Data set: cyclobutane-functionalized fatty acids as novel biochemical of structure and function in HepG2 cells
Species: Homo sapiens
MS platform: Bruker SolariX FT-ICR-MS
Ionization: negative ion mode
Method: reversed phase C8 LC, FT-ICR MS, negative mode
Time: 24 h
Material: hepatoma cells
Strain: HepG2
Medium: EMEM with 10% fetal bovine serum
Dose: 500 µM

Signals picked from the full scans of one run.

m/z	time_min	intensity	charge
927.532	21.68	8.5e4	-
822.554	21.70	1.3e5	-
802.539	21.71	1.1e5	-
745.531	21.71	9.1e4	-
898.591	21.74	9.3e4	-
808.577	21.76	1.1e5	-
981.098	21.79	9.0e4	-
697.510	21.80	1.5e5	-
827.081	21.82	1.7e5	-
671.067	21.83	1.6e5	-
148.640	21.83	1.0e5	-
297.285	21.94	1.3e5	-
297.789	21.95	1.4e5	-
1072.815	21.95	1.2e5	-
1031.809	21.95	1.1e5	-
148.642	21.97	1.8e5	-
617.537	21.98	1.7e5	-
352.303	21.98	7.4e4	-
650.249	21.98	6.4e4	-
298.278	22.00	1.8e5	-
822.555	22.10	1.1e5	-
925.516	22.12	1.5e5	1
723.525	22.13	1.2e5	-
650.749	22.13	1.1e5	-
697.511	22.13	1.1e5	-
776.525	22.16	1.2e5	-
831.552	22.16	8.5e4	-
695.495	22.19	8.8e4	-
852.507	22.21	1.8e5	-
807.556	22.21	1.1e5	-
898.592	22.21	1.1e5	-
268.537	22.22	1.1e5	-
780.548	22.22	1.0e5	-
847.566	22.25	1.2e5	-
833.590	22.28	1.1e5	-
824.523	22.30	1.6e5	-
849.489	22.31	1.5e5	-
776.581	22.31	1.0e5	-
804.585	22.33	1.3e5	-
277.209	22.34	7.5e4	-
